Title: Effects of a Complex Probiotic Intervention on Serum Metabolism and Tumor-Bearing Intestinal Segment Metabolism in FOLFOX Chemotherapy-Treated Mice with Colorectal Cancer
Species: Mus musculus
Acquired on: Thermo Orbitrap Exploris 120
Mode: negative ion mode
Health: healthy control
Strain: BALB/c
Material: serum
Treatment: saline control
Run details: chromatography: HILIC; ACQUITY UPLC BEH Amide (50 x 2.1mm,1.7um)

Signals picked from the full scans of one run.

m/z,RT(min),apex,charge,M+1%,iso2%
228.063,2.62,1.6e5,-,-,-
429.152,2.62,1.5e5,-,-,-
241.037,2.62,1.5e5,-,-,-
159.040,2.62,1.5e5,-,-,-
301.058,2.62,1.4e5,-,-,-
112.040,2.62,1.3e5,-,-,-
225.064,2.62,1.3e5,-,-,-
204.079,2.62,1.3e5,-,-,-
99.008,2.62,1.3e5,-,-,-
131.084,2.62,1.3e5,-,-,-
317.147,2.62,1.1e5,-,-,-
304.033,2.62,1.0e5,-,-,-
156.066,2.62,9.8e4,-,-,-
278.087,2.62,9.6e4,-,-,-
221.154,2.62,9.0e4,-,-,-
359.148,2.62,9.0e4,-,-,-
361.070,2.62,9.0e4,-,-,-
390.141,2.62,8.3e4,-,-,-
344.153,2.62,7.9e4,-,-,-
204.012,2.62,6.4e4,-,-,-
74.024,2.62,6.3e4,-,-,-
255.134,2.62,5.8e4,-,-,-
225.087,2.62,5.5e4,-,-,-
310.124,2.62,5.2e4,-,-,-
432.144,2.62,4.8e4,-,-,-
342.118,2.62,4.7e4,-,-,-
220.082,2.62,4.4e4,-,-,-
208.118,2.62,4.4e4,-,-,-
351.072,2.62,4.0e4,-,-,-
205.028,2.62,3.5e4,-,-,-
112.987,2.62,3.4e4,-,-,-
159.029,2.62,3.0e4,-,-,-
123.019,2.62,2.9e4,-,-,-
451.088,2.62,2.7e4,-,-,-
367.104,2.63,1.6e6,1,14,3
383.144,2.63,4.5e5,1,17,-
366.107,2.63,4.1e5,-,-,-
212.089,2.63,3.8e5,-,-,-
460.184,2.63,3.7e5,-,-,-
288.075,2.63,3.4e5,-,-,-
319.090,2.63,3.0e5,-,-,-
174.076,2.63,2.5e5,-,-,-
102.038,2.63,2.4e5,-,-,-
364.280,2.63,1.9e5,-,-,-
283.163,2.63,1.4e5,-,-,-
158.081,2.63,1.3e5,-,-,-
306.086,2.63,1.0e5,-,-,-
272.098,2.63,9.6e4,-,-,-
379.066,2.63,9.2e4,-,-,-
258.055,2.63,8.9e4,-,-,-
294.178,2.63,8.6e4,-,-,-
237.972,2.63,8.3e4,-,-,-
337.093,2.63,8.3e4,-,-,-
261.040,2.63,7.8e4,-,-,-
291.094,2.63,7.4e4,-,-,-
299.097,2.63,7.3e4,-,-,-
89.028,2.63,6.5e4,-,-,-
177.040,2.63,6.1e4,-,-,-
244.082,2.63,5.6e4,-,-,-
226.074,2.63,5.4e4,-,-,-
208.028,2.63,5.1e4,-,-,-
324.092,2.63,4.3e4,-,-,-
262.092,2.63,4.1e4,-,-,-
306.048,2.63,4.1e4,-,-,-
183.077,2.63,3.5e4,-,-,-
412.182,2.63,3.5e4,-,-,-
221.800,2.63,3.2e4,-,-,-
163.060,2.63,3.0e4,-,-,-
173.104,2.63,2.9e4,-,-,-
197.117,2.63,2.5e4,-,-,-
189.066,2.64,1.3e6,1,12,-
215.032,2.64,7.0e5,-,-,-
87.020,2.64,3.9e5,-,-,-
117.019,2.64,3.6e5,-,-,-
252.061,2.64,3.6e5,1,11,-
217.029,2.64,2.7e5,-,-,-
200.092,2.64,1.7e5,-,-,-
333.058,2.64,1.4e5,-,-,-
310.149,2.64,1.3e5,-,-,-
234.998,2.64,1.0e5,-,-,-
71.013,2.64,1.0e5,-,-,-
372.105,2.64,8.6e4,-,-,-
217.061,2.64,8.4e4,-,-,-
410.147,2.64,6.7e4,-,-,-
439.192,2.64,6.4e4,-,-,-
82.029,2.64,5.8e4,-,-,-
103.003,2.64,5.0e4,-,-,-
113.035,2.64,4.9e4,-,-,-
255.249,2.64,4.6e4,-,-,-
173.047,2.64,4.4e4,-,-,-
288.962,2.64,4.3e4,-,-,-
170.079,2.64,3.3e4,-,-,-
185.117,2.64,3.0e4,-,-,-
72.993,2.64,2.7e4,-,-,-
344.134,2.65,1.3e6,1,18,3
176.092,2.65,8.9e5,-,-,-
398.165,2.65,3.8e5,-,-,-
437.212,2.65,3.2e5,-,-,-
169.061,2.65,3.1e5,-,-,-
283.029,2.65,2.9e5,-,-,-
